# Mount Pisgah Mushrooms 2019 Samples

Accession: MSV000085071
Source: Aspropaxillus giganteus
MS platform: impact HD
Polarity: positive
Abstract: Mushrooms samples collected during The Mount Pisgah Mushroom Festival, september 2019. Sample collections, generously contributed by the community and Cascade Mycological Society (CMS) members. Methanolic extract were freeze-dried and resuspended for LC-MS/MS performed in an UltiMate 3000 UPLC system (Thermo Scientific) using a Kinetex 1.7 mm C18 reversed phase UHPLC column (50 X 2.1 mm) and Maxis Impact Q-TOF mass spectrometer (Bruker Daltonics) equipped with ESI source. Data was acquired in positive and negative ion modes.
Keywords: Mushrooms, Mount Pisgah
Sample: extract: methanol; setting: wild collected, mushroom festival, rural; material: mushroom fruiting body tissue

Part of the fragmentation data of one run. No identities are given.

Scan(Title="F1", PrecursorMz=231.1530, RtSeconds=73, mzs=np.array([70.0314, 71.0344, 72.0472, 73.0491, 84.9978, 86.0648, 87.0676, 91.0240, 116.0431, 117.0461, 124.0489, 127.0068, 128.0448, 130.0395, 132.0760, 141.0283, 142.0608, 170.0568, 184.0755, 187.0840, 214.1156, 229.1162]), intensities=np.array([38, 4, 75, 4, 5, 57, 4, 4, 100, 5, 4, 14, 3, 8, 8, 4, 5, 5, 9, 4, 4, 8]))

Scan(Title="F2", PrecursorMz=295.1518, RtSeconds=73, mzs=np.array([86.0651, 91.0231, 105.0406, 110.0420, 117.0292, 119.0214, 119.0445, 120.0529, 123.0177, 130.0391, 132.0548, 133.0561, 135.0551, 136.0391, 137.0530, 165.0318, 192.0813, 193.0840, 230.1216]), intensities=np.array([6, 18, 6, 4, 4, 18, 4, 11, 3, 7, 71, 5, 5, 100, 8, 5, 58, 6, 6]))

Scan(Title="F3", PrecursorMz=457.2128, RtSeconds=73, mzs=np.array([86.0652, 117.0268, 136.0504, 138.0293, 148.0515, 156.0407, 158.0951, 164.0844, 187.0536, 210.0925, 212.1094, 214.0675, 230.1217, 262.0929, 280.1031, 295.1508, 297.1317, 310.1134, 373.1667, 374.1699, 403.1779, 421.1888]), intensities=np.array([13, 18, 48, 10, 12, 10, 12, 19, 13, 12, 11, 18, 33, 11, 37, 13, 13, 9, 100, 23, 19, 30]))

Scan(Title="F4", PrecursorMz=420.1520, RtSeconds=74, mzs=np.array([117.0278, 117.0402, 125.9979, 127.0058, 128.0089, 129.0022, 134.9816, 144.0773, 145.0404, 161.0364, 173.0380, 177.0321, 269.0781, 274.0396, 284.1020, 290.0721, 317.0835, 318.0868, 319.0826, 376.1601, 377.1629, 378.1604]), intensities=np.array([5, 4, 4, 100, 7, 4, 3, 5, 6, 5, 4, 4, 4, 4, 6, 4, 65, 14, 4, 53, 11, 3]))

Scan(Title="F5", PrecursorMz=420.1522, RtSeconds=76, mzs=np.array([117.0415, 125.9980, 127.0059, 128.0083, 129.0023, 144.0772, 145.0404, 161.0366, 173.0378, 177.0321, 269.0775, 274.0404, 284.1015, 290.0708, 317.0835, 318.0871, 319.0829, 333.0790, 376.1598, 377.1633, 378.1595]), intensities=np.array([4, 4, 100, 7, 4, 3, 6, 6, 5, 4, 4, 4, 5, 4, 70, 15, 4, 3, 56, 14, 4]))

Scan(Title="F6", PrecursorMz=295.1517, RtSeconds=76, mzs=np.array([86.0652, 91.0235, 99.0381, 105.0408, 117.0292, 119.0212, 119.0451, 120.0531, 123.0182, 130.0384, 132.0544, 133.0579, 135.0551, 136.0498, 137.0541, 165.0316, 182.0598, 192.0819, 193.0846, 230.1216]), intensities=np.array([7, 15, 3, 14, 6, 15, 5, 14, 5, 8, 85, 10, 8, 100, 5, 9, 4, 74, 6, 4]))

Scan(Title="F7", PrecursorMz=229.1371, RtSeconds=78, mzs=np.array([70.0319, 81.0015, 86.0646, 98.0664, 109.0006, 116.0431, 124.0493, 125.9975, 127.0065, 128.0403, 133.0505, 134.0574, 135.0648, 144.0534, 144.0787, 147.0667, 149.0839, 170.0585, 177.0802, 184.0756, 185.0858, 186.0841]), intensities=np.array([30, 12, 42, 13, 14, 100, 21, 11, 40, 12, 31, 38, 16, 11, 9, 30, 13, 13, 43, 13, 13, 12]))

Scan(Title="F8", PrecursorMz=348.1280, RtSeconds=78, mzs=np.array([86.0646, 91.0236, 98.9838, 110.0413, 116.0431, 119.0218, 120.0536, 125.9982, 127.0054, 144.0790, 158.0941, 170.0527, 183.0702, 184.0770, 185.0775, 186.0800, 187.0734, 217.0603, 245.0580, 246.0604, 261.0548, 304.1352]), intensities=np.array([7, 18, 5, 5, 14, 28, 4, 43, 24, 5, 9, 4, 21, 9, 100, 10, 5, 15, 74, 9, 5, 18]))

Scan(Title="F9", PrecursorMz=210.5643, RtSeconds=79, mzs=np.array([91.0237, 96.0137, 103.0240, 115.0257, 117.0426, 125.9973, 127.0060, 134.0350, 134.9831, 145.0412, 147.0284, 151.0626, 153.9960, 166.0619, 170.0544, 172.0076, 173.0390, 177.0291, 185.0766, 186.0845, 204.0157, 205.0244]), intensities=np.array([13, 53, 12, 17, 15, 27, 100, 17, 10, 14, 15, 20, 19, 11, 11, 23, 12, 23, 12, 18, 14, 31]))

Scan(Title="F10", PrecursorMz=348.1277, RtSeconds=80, mzs=np.array([84.0486, 86.0649, 91.0234, 116.0431, 119.0218, 120.0528, 125.9981, 127.0053, 144.0773, 158.0936, 170.0552, 183.0709, 184.0751, 185.0775, 186.0808, 187.0723, 217.0616, 245.0576, 246.0620, 261.0548, 304.1342, 305.1380]), intensities=np.array([4, 7, 19, 9, 18, 6, 42, 25, 5, 6, 4, 15, 9, 100, 10, 5, 15, 73, 6, 5, 20, 4]))

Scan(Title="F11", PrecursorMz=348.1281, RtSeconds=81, mzs=np.array([86.0647, 91.0233, 98.9831, 116.0429, 119.0216, 120.0549, 125.9978, 127.0056, 144.0775, 158.0949, 170.0579, 183.0706, 184.0761, 185.0773, 186.0806, 187.0721, 217.0611, 245.0583, 246.0617, 247.0528, 261.0555, 304.1345]), intensities=np.array([7, 15, 4, 8, 23, 5, 48, 24, 3, 5, 5, 16, 8, 100, 11, 4, 13, 61, 10, 3, 8, 14]))

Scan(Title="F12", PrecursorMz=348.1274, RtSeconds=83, mzs=np.array([86.0648, 91.0232, 116.0423, 119.0216, 120.0525, 125.9980, 127.0050, 141.9938, 170.0549, 183.0712, 184.0757, 185.0776, 186.0781, 187.0737, 200.1084, 217.0606, 245.0582, 246.0600, 247.0574, 261.0521, 304.1354, 305.1362]), intensities=np.array([9, 22, 10, 22, 5, 45, 22, 4, 3, 15, 8, 100, 10, 4, 5, 14, 75, 9, 4, 6, 21, 4]))

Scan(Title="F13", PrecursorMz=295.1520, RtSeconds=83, mzs=np.array([86.0647, 91.0232, 119.0220, 120.0530, 130.0385, 132.0549, 136.0500, 137.0517, 192.0817, 295.1529]), intensities=np.array([4, 18, 19, 5, 3, 20, 100, 6, 15, 4]))

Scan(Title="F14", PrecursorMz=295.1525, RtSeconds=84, mzs=np.array([86.0643, 91.0232, 119.0215, 120.0533, 132.0558, 136.0501, 137.0529, 192.0814, 295.1521]), intensities=np.array([4, 15, 14, 4, 8, 100, 8, 6, 3]))

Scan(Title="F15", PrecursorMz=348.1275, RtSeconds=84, mzs=np.array([86.0649, 91.0234, 110.0415, 116.0426, 119.0217, 120.0540, 124.9901, 125.9979, 127.0056, 141.9957, 170.0542, 183.0700, 184.0766, 185.0775, 186.0805, 187.0718, 200.1076, 217.0611, 245.0581, 246.0607, 261.0540, 304.1353]), intensities=np.array([8, 21, 4, 10, 20, 7, 4, 48, 26, 4, 4, 18, 6, 100, 11, 5, 7, 15, 73, 8, 8, 20]))

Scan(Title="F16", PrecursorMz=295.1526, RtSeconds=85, mzs=np.array([86.0650, 91.0232, 119.0210, 120.0534, 132.0548, 136.0502, 137.0531]), intensities=np.array([4, 18, 20, 4, 6, 100, 7]))

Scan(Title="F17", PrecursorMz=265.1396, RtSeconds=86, mzs=np.array([72.0478, 84.9965, 93.0389, 103.0248, 105.0056, 110.0430, 118.0375, 119.0439, 120.0535, 121.0561, 130.0391, 136.0367, 144.0766, 157.0532, 157.0735, 172.0771, 173.0797, 185.0859, 192.0829, 207.0461, 245.1136, 263.1230]), intensities=np.array([4, 25, 3, 12, 7, 4, 3, 4, 100, 9, 4, 5, 3, 5, 14, 28, 4, 5, 3, 4, 16, 9]))

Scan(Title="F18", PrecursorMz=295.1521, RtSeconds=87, mzs=np.array([86.0645, 91.0231, 119.0215, 120.0538, 132.0546, 136.0503, 137.0525]), intensities=np.array([3, 15, 19, 5, 4, 100, 9]))

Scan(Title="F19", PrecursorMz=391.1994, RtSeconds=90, mzs=np.array([86.0652, 116.0427, 128.0809, 150.0669, 164.0848, 170.0589, 194.0973, 210.0935, 212.1094, 216.1042, 229.1371, 230.1216, 231.1252, 242.0865, 248.1330, 307.1530, 308.1562, 309.1679, 337.1646, 355.1769, 356.1794, 373.1884]), intensities=np.array([4, 9, 4, 8, 14, 5, 6, 4, 17, 9, 7, 100, 13, 5, 6, 39, 7, 12, 5, 31, 5, 7]))

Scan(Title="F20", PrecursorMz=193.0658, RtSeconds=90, mzs=np.array([77.0057, 81.0010, 91.0233, 95.0188, 105.0412, 107.0202, 109.0004, 121.0010, 123.0169, 128.0364, 129.0438, 131.0240, 132.0313, 134.0106, 135.0168, 136.9978, 147.0190, 147.0577, 160.0293, 161.0363, 163.0381, 175.0548]), intensities=np.array([15, 25, 36, 10, 9, 22, 18, 24, 16, 18, 8, 16, 9, 56, 15, 100, 14, 13, 32, 12, 10, 13]))

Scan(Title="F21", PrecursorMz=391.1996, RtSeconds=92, mzs=np.array([86.0650, 116.0427, 117.0271, 142.0616, 150.0671, 164.0843, 170.0584, 194.0979, 212.1100, 216.1046, 229.1374, 230.1216, 231.1254, 242.0866, 248.1333, 307.1530, 308.1569, 309.1685, 337.1650, 355.1765, 356.1791, 373.1879]), intensities=np.array([5, 10, 4, 4, 6, 13, 4, 7, 17, 6, 7, 100, 13, 5, 6, 41, 6, 10, 5, 30, 6, 6]))

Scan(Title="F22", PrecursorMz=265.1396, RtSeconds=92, mzs=np.array([84.9965, 103.0246, 120.0534, 121.0564]), intensities=np.array([13, 12, 100, 9]))

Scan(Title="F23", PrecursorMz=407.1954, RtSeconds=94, mzs=np.array([84.9971, 86.0651, 98.0672, 99.0142, 117.0269, 118.0310, 120.0529, 130.0595, 144.0769, 164.0846, 185.0775, 194.0989, 196.1131, 200.1087, 212.1093, 230.1215, 231.1260, 232.1002, 260.1339, 323.1853, 324.1881, 371.2092]), intensities=np.array([10, 9, 5, 9, 100, 7, 4, 6, 13, 14, 5, 5, 7, 5, 11, 30, 4, 4, 39, 22, 4, 7]))

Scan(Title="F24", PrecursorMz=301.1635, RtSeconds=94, mzs=np.array([86.0653, 90.0239, 98.0658, 102.0254, 116.0436, 128.0451, 158.0944, 159.0977, 162.0326, 197.0517, 211.0669, 239.0648, 240.0665, 242.0608, 257.0781, 267.0620, 281.1352, 285.0737]), intensities=np.array([7, 5, 15, 3, 5, 3, 100, 7, 5, 17, 22, 74, 7, 4, 15, 9, 6, 13]))

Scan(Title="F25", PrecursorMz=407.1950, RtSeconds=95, mzs=np.array([84.9968, 86.0646, 98.0658, 99.0139, 117.0269, 118.0306, 130.0588, 144.0766, 164.0844, 194.0967, 196.1119, 200.1093, 210.0941, 212.1094, 230.1213, 231.1256, 260.1339, 261.1367, 323.1844, 324.1861, 353.1960, 371.2081]), intensities=np.array([11, 14, 9, 10, 100, 8, 7, 23, 20, 7, 9, 6, 5, 15, 42, 6, 44, 5, 32, 6, 7, 15]))

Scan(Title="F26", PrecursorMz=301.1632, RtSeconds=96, mzs=np.array([86.0646, 90.0235, 98.0662, 102.0254, 116.0419, 128.0440, 158.0940, 159.0974, 197.0514, 209.0752, 211.0682, 239.0646, 240.0659, 242.0591, 257.0775, 267.0615, 285.0728]), intensities=np.array([4, 4, 14, 4, 7, 5, 100, 7, 11, 3, 10, 42, 4, 4, 6, 5, 6]))

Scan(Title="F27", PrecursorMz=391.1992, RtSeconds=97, mzs=np.array([86.0644, 116.0430, 117.0268, 128.0806, 142.0617, 144.0773, 164.0844, 194.0976, 212.1100, 229.1374, 230.1214, 231.1247, 242.0871, 246.1174, 248.1328, 307.1529, 308.1549, 309.1673, 337.1648, 355.1758, 356.1805, 373.1881]), intensities=np.array([5, 9, 7, 5, 9, 5, 15, 7, 17, 5, 100, 13, 5, 6, 6, 41, 7, 5, 5, 31, 5, 8]))

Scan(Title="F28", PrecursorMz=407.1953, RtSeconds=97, mzs=np.array([84.9968, 86.0647, 98.0661, 99.0140, 117.0267, 118.0304, 130.0608, 144.0772, 164.0846, 194.0975, 196.1138, 200.1089, 210.0931, 212.1095, 230.1211, 231.1247, 260.1335, 323.1851, 324.1885, 353.1971, 371.2076, 389.2197]), intensities=np.array([10, 14, 6, 8, 100, 6, 7, 17, 24, 7, 14, 7, 7, 20, 49, 8, 40, 47, 8, 8, 16, 6]))

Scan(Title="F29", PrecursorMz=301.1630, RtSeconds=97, mzs=np.array([86.0646, 90.0240, 98.0662, 116.0429, 128.0449, 158.0942, 159.0972, 197.0519, 209.0759, 211.0696, 239.0656, 242.0585, 257.0767, 285.0732]), intensities=np.array([5, 4, 14, 5, 3, 100, 8, 6, 4, 5, 20, 5, 4, 4]))

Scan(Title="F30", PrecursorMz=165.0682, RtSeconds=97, mzs=np.array([77.0073, 79.0213, 81.0013, 83.0092, 84.9272, 91.0234, 94.0338, 103.0254, 107.0191, 109.0000, 115.0273, 117.0395, 120.0540, 121.0517, 127.0067, 149.0822, 165.0673]), intensities=np.array([5, 8, 81, 4, 7, 12, 5, 20, 4, 100, 9, 6, 18, 4, 10, 5, 16]))

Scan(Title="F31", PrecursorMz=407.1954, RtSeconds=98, mzs=np.array([84.9965, 86.0654, 98.0663, 99.0143, 117.0268, 130.0604, 144.0773, 164.0838, 194.0959, 196.1137, 210.0933, 212.1105, 230.1211, 231.1253, 260.1337, 261.1360, 277.1768, 323.1848, 324.1880, 353.1981, 371.2087, 389.2218]), intensities=np.array([11, 14, 7, 7, 100, 6, 21, 30, 9, 16, 9, 25, 75, 10, 43, 6, 6, 55, 13, 11, 20, 9]))

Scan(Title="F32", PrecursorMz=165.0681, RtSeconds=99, mzs=np.array([68.0165, 77.0058, 79.0223, 81.0013, 82.0058, 84.9293, 91.0228, 94.0338, 95.0187, 103.0253, 105.0139, 105.0404, 107.0308, 108.9993, 110.0027, 115.0246, 119.0599, 120.0545, 127.0048, 131.0229, 147.0671, 165.0682]), intensities=np.array([5, 4, 5, 93, 6, 8, 15, 4, 9, 20, 9, 5, 5, 100, 6, 9, 4, 18, 5, 7, 6, 24]))

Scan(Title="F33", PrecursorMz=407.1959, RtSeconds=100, mzs=np.array([84.9963, 86.0650, 99.0142, 117.0271, 118.0307, 144.0777, 164.0843, 168.0793, 194.0974, 196.1131, 210.0933, 212.1092, 230.1216, 231.1255, 245.1699, 258.1172, 260.1341, 277.1763, 323.1847, 324.1896, 353.1976, 371.2084]), intensities=np.array([9, 17, 11, 100, 9, 30, 55, 9, 13, 28, 10, 38, 99, 15, 12, 10, 44, 11, 88, 18, 19, 27]))

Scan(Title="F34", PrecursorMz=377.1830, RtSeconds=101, mzs=np.array([84.0487, 84.9974, 86.0646, 98.0658, 99.0148, 116.0431, 117.0270, 118.0300, 120.0536, 129.0755, 130.0604, 136.0497, 144.0773, 164.0846, 168.1158, 185.0760, 188.0621, 200.1094, 218.0978, 232.1019, 260.1345, 261.1383]), intensities=np.array([8, 11, 12, 5, 7, 6, 100, 8, 7, 6, 22, 7, 20, 3, 4, 9, 3, 6, 3, 15, 28, 4]))

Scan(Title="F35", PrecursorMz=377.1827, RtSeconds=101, mzs=np.array([84.0489, 84.9968, 86.0651, 99.0136, 117.0270, 118.0301, 130.0238, 130.0598, 136.0497, 144.0775, 185.0777, 200.1085, 215.1204, 232.1003, 260.1338, 261.1373]), intensities=np.array([5, 12, 10, 8, 100, 5, 4, 8, 7, 23, 8, 5, 4, 10, 26, 5]))

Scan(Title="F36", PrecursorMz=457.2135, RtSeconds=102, mzs=np.array([86.0649, 107.0194, 116.0422, 121.0370, 127.0087, 136.0500, 138.0302, 187.0546, 210.0938, 214.0675, 218.0639, 262.0920, 280.1040, 281.1057, 295.1526, 297.1326, 327.1584, 373.1665, 374.1688, 375.1778, 403.1786, 421.1901]), intensities=np.array([9, 12, 9, 11, 9, 60, 13, 15, 12, 22, 10, 12, 53, 10, 12, 14, 9, 100, 23, 8, 23, 29]))

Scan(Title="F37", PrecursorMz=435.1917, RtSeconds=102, mzs=np.array([84.9957, 86.0649, 99.0140, 116.0417, 117.0270, 118.0318, 127.0062, 129.0761, 142.0604, 144.0772, 156.0533, 158.0948, 170.0387, 184.0716, 185.0782, 186.0879, 200.1094, 242.1233, 260.1339, 261.1383, 333.0816, 435.1885]), intensities=np.array([9, 12, 10, 7, 100, 6, 6, 6, 9, 34, 7, 6, 5, 7, 16, 7, 7, 7, 58, 9, 9, 7]))

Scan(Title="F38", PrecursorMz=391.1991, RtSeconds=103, mzs=np.array([86.0643, 116.0418, 117.0266, 120.0522, 144.0776, 159.0686, 164.0839, 170.0370, 194.0959, 212.1096, 229.1363, 230.1212, 231.1237, 242.0863, 243.0440, 246.1172, 248.1326, 307.1521, 350.1428, 355.1760, 356.1808, 373.1866]), intensities=np.array([7, 15, 18, 8, 15, 6, 15, 6, 8, 18, 6, 100, 14, 6, 7, 18, 8, 32, 6, 29, 6, 8]))

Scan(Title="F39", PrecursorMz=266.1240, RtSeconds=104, mzs=np.array([70.0317, 72.0467, 84.0491, 84.9966, 105.0048, 110.0417, 120.0536, 121.0553, 123.0177, 127.0076, 135.0662, 136.0369, 137.0330, 144.0767, 146.0356, 148.0512, 153.0763, 161.0375, 164.0470, 207.0461, 208.0898, 266.1231]), intensities=np.array([6, 14, 7, 100, 23, 10, 40, 6, 9, 6, 6, 21, 9, 10, 6, 12, 10, 7, 5, 10, 14, 12]))

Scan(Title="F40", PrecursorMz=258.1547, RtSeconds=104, mzs=np.array([69.0350, 84.0479, 84.9969, 86.0651, 98.0298, 99.0133, 104.0792, 110.0422, 112.0099, 117.0272, 120.0542, 124.0125, 124.9726, 128.0438, 144.0774, 170.0396, 184.0521, 188.0389, 192.0804, 194.0599, 199.0765, 258.1532]), intensities=np.array([6, 14, 100, 9, 6, 8, 13, 7, 7, 8, 6, 18, 25, 9, 11, 15, 11, 8, 6, 6, 13, 18]))

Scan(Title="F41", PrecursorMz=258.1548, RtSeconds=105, mzs=np.array([84.0486, 84.9965, 86.0004, 86.0654, 98.0299, 98.9516, 99.0151, 104.0785, 110.0417, 117.0285, 124.0118, 124.9736, 126.0274, 129.0730, 130.0412, 144.0779, 170.0363, 184.0502, 185.0855, 188.0339, 199.0768, 258.1554]), intensities=np.array([6, 100, 5, 5, 8, 6, 8, 14, 8, 6, 18, 20, 5, 4, 5, 12, 10, 9, 5, 6, 11, 18]))

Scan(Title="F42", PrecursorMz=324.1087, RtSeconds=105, mzs=np.array([99.0384, 116.0434, 120.0531, 125.9984, 127.0071, 132.0539, 144.0770, 145.0398, 156.0558, 173.0373, 184.0686, 184.0906, 185.0772, 186.0846, 192.0392, 202.1033, 229.1369, 251.0253, 267.1173, 278.1261, 280.1157, 310.1031]), intensities=np.array([25, 42, 38, 21, 65, 24, 22, 33, 21, 32, 37, 23, 88, 68, 21, 100, 40, 49, 34, 55, 56, 37]))

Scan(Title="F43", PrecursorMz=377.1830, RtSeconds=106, mzs=np.array([84.9965, 86.0638, 98.0665, 99.0137, 117.0270, 118.0302, 144.0772, 168.1153, 260.1337, 261.1375]), intensities=np.array([14, 6, 5, 5, 100, 5, 18, 3, 24, 4]))

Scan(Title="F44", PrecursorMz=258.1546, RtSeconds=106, mzs=np.array([84.0481, 84.9966, 98.0299, 99.0130, 104.0774, 110.0408, 124.0128, 124.9728, 128.0448, 129.0746, 130.0400, 142.0392, 144.0766, 156.0761, 170.0407, 184.0520, 192.0824, 199.0756, 256.1570, 258.1542]), intensities=np.array([5, 100, 8, 5, 8, 5, 14, 11, 4, 5, 3, 4, 13, 4, 9, 6, 3, 13, 3, 16]))

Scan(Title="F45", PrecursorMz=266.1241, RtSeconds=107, mzs=np.array([72.0466, 84.0499, 84.9966, 86.0000, 86.0641, 103.0246, 105.0048, 110.0404, 120.0541, 121.0567, 123.0198, 130.0390, 136.0363, 137.0347, 144.0774, 148.0525, 153.0777, 164.0476, 207.0464, 208.0910, 248.1152, 266.1245]), intensities=np.array([11, 9, 100, 5, 6, 8, 30, 6, 33, 11, 6, 5, 16, 9, 14, 14, 8, 8, 16, 10, 7, 9]))

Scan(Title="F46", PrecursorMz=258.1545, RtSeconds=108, mzs=np.array([84.0481, 84.9964, 86.0644, 98.0292, 99.0132, 104.0775, 110.0398, 124.0124, 124.9728, 128.0449, 142.0626, 144.0774, 166.0423, 170.0368, 184.0508, 185.0814, 199.0768, 258.1562]), intensities=np.array([7, 100, 5, 6, 4, 9, 4, 10, 17, 3, 3, 9, 4, 9, 5, 4, 11, 9]))

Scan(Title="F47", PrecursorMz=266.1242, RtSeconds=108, mzs=np.array([72.0465, 84.0494, 84.9966, 103.0254, 105.0048, 110.0419, 120.0533, 121.0585, 123.0173, 132.0548, 135.0668, 136.0349, 137.0338, 142.0600, 144.0780, 148.0499, 153.0782, 207.0465, 208.0904, 220.1163, 223.1627, 266.1229]), intensities=np.array([10, 6, 100, 6, 28, 6, 38, 8, 6, 10, 5, 14, 8, 7, 14, 9, 11, 12, 11, 5, 5, 6]))

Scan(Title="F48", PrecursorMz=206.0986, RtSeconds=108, mzs=np.array([70.0310, 84.9959, 91.0201, 93.0407, 95.0546, 98.0657, 106.0353, 116.0217, 117.0312, 118.0375, 121.0360, 123.0500, 130.0454, 132.0570, 143.0486, 144.0573, 146.0354, 151.0494, 158.0919, 160.0874, 188.0477, 206.0991]), intensities=np.array([100, 8, 5, 8, 9, 7, 7, 5, 5, 8, 6, 6, 6, 7, 7, 4, 5, 7, 16, 10, 5, 14]))

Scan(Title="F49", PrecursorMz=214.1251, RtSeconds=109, mzs=np.array([91.0217, 95.0181, 96.0143, 98.0299, 99.0382, 99.9938, 124.9896, 127.0052, 128.0441, 130.0385, 151.0076, 152.0150, 156.0394, 157.0518, 164.0152, 165.0228, 168.1153, 169.0535, 171.0698, 181.0216, 199.1062, 203.0460]), intensities=np.array([13, 15, 15, 27, 100, 14, 12, 38, 85, 20, 39, 13, 12, 24, 14, 19, 70, 37, 21, 12, 12, 16]))

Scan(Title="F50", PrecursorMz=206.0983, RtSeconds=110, mzs=np.array([70.0313, 84.9944, 91.0223, 95.0203, 98.0670, 105.0408, 115.0266, 117.0334, 118.0355, 120.0268, 120.0518, 123.0538, 130.0380, 134.0350, 143.0634, 146.0366, 151.0495, 158.0952, 160.0488, 160.0909, 161.0814, 206.0968]), intensities=np.array([100, 6, 9, 7, 6, 9, 7, 8, 11, 8, 6, 10, 9, 9, 11, 6, 7, 20, 8, 7, 7, 10]))

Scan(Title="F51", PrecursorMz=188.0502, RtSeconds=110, mzs=np.array([70.0318, 82.0330, 84.0498, 91.0239, 95.0557, 98.9456, 115.0277, 117.0300, 118.0379, 123.0520, 128.0434, 130.0574, 140.0248, 142.0404, 143.0486, 144.0210, 144.0560, 146.0355, 147.0337, 155.0348, 160.0548, 170.0379]), intensities=np.array([10, 5, 14, 30, 9, 6, 47, 25, 98, 6, 9, 5, 8, 37, 100, 13, 32, 49, 7, 6, 5, 19]))

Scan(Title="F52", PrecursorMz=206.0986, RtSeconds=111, mzs=np.array([70.0312, 79.0219, 84.9973, 91.0235, 95.0549, 98.0661, 103.0244, 105.0135, 105.0419, 115.0270, 116.0400, 118.0387, 123.0528, 127.0076, 130.0402, 132.0542, 146.0349, 147.0553, 158.0945, 160.0918, 162.1048, 206.0995]), intensities=np.array([100, 6, 10, 9, 6, 16, 6, 7, 8, 10, 10, 9, 16, 6, 9, 9, 6, 6, 24, 9, 8, 9]))

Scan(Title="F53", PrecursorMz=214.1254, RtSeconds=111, mzs=np.array([79.0220, 83.0158, 84.0488, 95.0178, 98.0298, 99.0382, 125.9971, 127.0063, 128.0423, 130.0381, 144.0568, 151.0092, 157.0529, 165.0252, 167.0490, 168.0555, 168.1170, 169.0527, 169.1184, 186.0826, 196.1458, 203.0432]), intensities=np.array([10, 13, 7, 7, 7, 100, 11, 43, 9, 10, 8, 11, 38, 9, 7, 9, 48, 34, 8, 10, 8, 8]))

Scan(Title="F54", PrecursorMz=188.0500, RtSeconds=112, mzs=np.array([84.0483, 91.0241, 105.0170, 107.0557, 115.0263, 116.0303, 117.0349, 118.0382, 119.0420, 127.0065, 127.0306, 140.0234, 142.0396, 143.0479, 144.0195, 144.0555, 145.0595, 146.0348, 155.0362, 170.0368, 186.0897, 188.0487]), intensities=np.array([21, 36, 7, 8, 43, 13, 13, 100, 10, 9, 8, 14, 48, 82, 10, 30, 6, 44, 7, 26, 9, 6]))

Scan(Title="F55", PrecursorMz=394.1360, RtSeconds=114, mzs=np.array([120.0535, 132.0543, 158.0939, 168.1156, 178.0655, 185.0766, 187.0124, 201.0280, 203.0097, 212.0194, 213.0305, 214.0381, 215.0450, 227.0455, 242.0343, 243.0422, 255.0420, 273.0546, 291.0670, 302.1190, 346.1116, 350.1430]), intensities=np.array([64, 57, 49, 29, 68, 37, 33, 64, 28, 28, 50, 82, 52, 34, 37, 80, 37, 59, 100, 39, 29, 99]))

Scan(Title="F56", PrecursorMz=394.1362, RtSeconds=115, mzs=np.array([120.0538, 132.0544, 158.0934, 168.1165, 178.0647, 185.0772, 201.0287, 202.0365, 203.0103, 213.0293, 214.0369, 215.0078, 215.0450, 227.0456, 242.0336, 243.0421, 255.0439, 273.0552, 291.0673, 302.1187, 346.1111, 350.1427]), intensities=np.array([51, 46, 34, 35, 76, 30, 43, 24, 37, 36, 67, 24, 55, 29, 33, 91, 36, 56, 100, 52, 24, 89]))

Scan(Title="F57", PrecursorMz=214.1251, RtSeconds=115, mzs=np.array([83.0159, 99.0378, 110.0334, 117.0429, 125.9994, 127.0064, 128.0439, 130.0402, 137.0406, 144.0391, 151.0061, 152.0442, 157.0520, 165.0250, 168.0555, 168.1164, 169.0533, 170.0569, 181.0211, 196.1501, 203.0438, 204.0537]), intensities=np.array([10, 100, 10, 7, 9, 36, 9, 22, 8, 11, 18, 11, 41, 11, 15, 58, 40, 14, 10, 7, 10, 9]))

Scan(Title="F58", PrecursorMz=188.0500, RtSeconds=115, mzs=np.array([84.0480, 91.0231, 98.0287, 107.0572, 112.0141, 115.0261, 117.0289, 118.0372, 127.0065, 127.0302, 128.0388, 130.0383, 140.1207, 142.0386, 142.0600, 143.0471, 144.0200, 144.0524, 144.0774, 146.0340, 170.0383, 170.0769]), intensities=np.array([25, 34, 7, 7, 7, 50, 9, 100, 9, 6, 7, 10, 14, 29, 10, 49, 22, 11, 8, 26, 22, 10]))

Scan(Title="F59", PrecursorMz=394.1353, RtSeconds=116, mzs=np.array([120.0532, 132.0549, 158.0951, 168.1159, 178.0655, 187.0126, 201.0283, 202.0355, 203.0089, 212.0215, 213.0304, 214.0365, 215.0450, 227.0463, 242.0371, 243.0424, 255.0437, 273.0549, 291.0661, 302.1198, 346.1112, 350.1421]), intensities=np.array([50, 60, 38, 40, 52, 29, 68, 28, 48, 29, 42, 90, 46, 34, 31, 80, 38, 64, 100, 51, 31, 84]))

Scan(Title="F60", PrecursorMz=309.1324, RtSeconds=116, mzs=np.array([105.0402, 117.0290, 119.0455, 120.0533, 130.0380, 132.0548, 133.0585, 135.0543, 168.1155, 192.0816, 193.0848]), intensities=np.array([11, 4, 5, 9, 6, 100, 9, 6, 4, 85, 10]))
